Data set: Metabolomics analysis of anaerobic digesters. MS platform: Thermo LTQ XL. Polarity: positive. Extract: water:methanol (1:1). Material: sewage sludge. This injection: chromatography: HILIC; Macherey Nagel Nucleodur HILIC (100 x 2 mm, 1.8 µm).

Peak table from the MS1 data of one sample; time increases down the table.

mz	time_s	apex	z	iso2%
165.107	1399	2.4e4	-	-
268.103	1399	1.8e4	-	-
391.284	1399	8.2e3	-	-
325.073	1400	1.7e4	-	-
370.331	1400	9.6e3	-	-
81.988	1401	1.7e4	-	-
274.273	1402	1.2e4	-	-
81.044	1402	8.9e3	-	-
164.106	1404	7.9e4	-	-
164.140	1404	1.4e4	-	-
146.099	1406	1.7e4	-	-
286.108	1406	1.7e4	-	-
164.122	1406	8.9e3	-	-
164.098	1407	1.5e4	-	-
164.079	1407	1.3e4	-	-
140.001	1408	5.4e4	-	-
212.086	1408	1.5e4	-	-
286.120	1409	1.9e4	-	-
79.029	1409	9.4e3	-	-
288.117	1410	1.3e4	-	-
399.999	1410	8.3e3	-	-
60.044	1411	3.7e5	-	-
287.117	1411	1.4e5	1	6
268.097	1411	2.0e4	-	-
56.049	1411	8.8e3	-	-
146.094	1412	2.0e4	-	-
286.107	1412	1.6e4	-	-
406.202	1412	1.2e4	-	-
419.276	1412	8.4e3	-	-
286.098	1412	8.0e3	-	-
88.075	1412	1.6e5	-	-
286.101	1412	8.2e3	-	-
114.091	1413	1.7e4	-	-
281.189	1415	8.1e3	-	-
268.099	1418	1.0e4	-	-
204.141	1419	1.1e4	-	-
346.163	1419	1.0e4	-	-
286.128	1420	7.9e3	-	-
164.092	1422	8.1e3	-	-
178.125	1423	1.7e4	-	-
164.140	1423	8.9e3	-	-
165.109	1424	3.3e5	-	-
164.171	1424	1.7e4	-	-
112.896	1424	1.3e4	-	-
104.107	1424	8.9e3	-	-
391.284	1424	8.5e3	-	-
326.068	1425	1.2e4	-	-
166.106	1426	1.9e5	-	-
117.113	1426	2.8e4	-	-
325.073	1426	2.0e4	-	-
268.099	1426	1.3e4	-	-
345.170	1426	1.1e4	-	-
164.125	1426	8.6e3	-	-
118.086	1427	9.4e4	-	-
83.060	1429	9.8e3	-	-
79.989	1430	3.5e5	-	-
286.108	1430	1.5e4	-	-
64.015	1432	1.2e5	-	-
81.987	1432	2.0e4	-	-
164.140	1434	1.4e4	-	-
114.091	1435	1.7e4	-	-
164.080	1436	1.5e4	-	-
164.125	1436	8.7e3	-	-
164.140	1437	1.2e4	-	-
164.107	1438	6.5e4	-	-
101.071	1438	5.8e4	-	-
178.125	1438	1.8e4	-	-
146.094	1438	1.6e4	-	-
60.044	1439	3.3e5	-	-
287.117	1439	1.2e5	1	7
286.121	1439	1.8e4	-	-
64.015	1440	1.4e5	-	-
112.896	1440	1.7e4	-	-
164.122	1440	9.4e3	-	-
267.172	1440	8.2e3	-	-
192.141	1441	2.9e4	-	-
344.167	1444	1.0e5	-	-
176.139	1444	3.2e4	-	-
222.163	1444	8.0e3	-	-
79.989	1445	3.5e5	-	-
165.109	1445	2.6e5	-	-
164.103	1445	3.6e4	-	-
164.116	1445	3.5e4	-	-
286.127	1445	1.0e4	-	-
394.353	1446	9.9e3	-	-
268.103	1447	1.4e4	-	-
79.989	1448	3.5e5	1	-
60.044	1448	3.1e5	-	-
288.117	1448	1.2e4	-	-
165.109	1449	2.3e5	-	-
325.073	1450	1.8e4	-	-
81.044	1450	9.5e3	-	-
268.098	1452	8.7e3	-	-
164.116	1453	2.6e4	-	-
79.989	1454	3.2e5	-	-
88.075	1456	1.8e5	-	-
123.091	1457	1.3e5	-	-
164.106	1457	5.5e4	-	-
268.097	1459	1.7e4	-	-
289.113	1459	8.0e3	-	-
60.044	1461	3.1e5	-	-
79.989	1461	3.0e5	-	-
114.091	1461	1.8e4	-	-
120.966	1461	7.8e3	-	-
88.075	1462	2.1e5	-	-
64.015	1462	1.5e5	-	-
286.106	1463	1.4e4	-	-
60.044	1464	3.2e5	-	-
199.188	1464	8.3e3	-	-
95.060	1464	8.1e3	-	-
79.989	1464	3.7e5	-	-
212.087	1465	9.6e3	-	-
60.044	1466	3.1e5	-	-
326.067	1466	1.5e4	-	-
130.159	1467	1.5e5	-	-
164.103	1467	1.9e4	-	-
81.988	1467	1.4e4	-	-
325.073	1468	2.3e4	-	-
170.128	1468	1.8e4	-	-
64.015	1472	1.2e5	-	-
136.940	1473	8.1e3	-	-
165.109	1474	1.8e5	-	-
164.117	1475	2.1e4	-	-
60.044	1476	2.8e5	-	-
286.120	1476	1.7e4	-	-
146.093	1476	1.9e4	-	-
79.989	1478	2.9e5	-	-
88.075	1478	2.4e5	-	-
60.044	1481	3.0e5	-	-
83.060	1483	8.2e3	-	-
81.988	1484	1.1e4	-	-
325.073	1485	2.0e4	-	-
124.087	1485	1.1e4	-	-
60.044	1486	2.8e5	-	-
88.075	1486	2.2e5	-	-
64.015	1486	1.7e5	-	-
96.921	1487	1.1e4	-	-
286.108	1488	1.2e4	-	-
79.989	1489	3.7e5	-	-
325.072	1489	1.7e4	-	-
88.075	1494	2.6e5	-	-
59.061	1494	1.2e4	-	-
112.895	1495	5.4e4	-	-
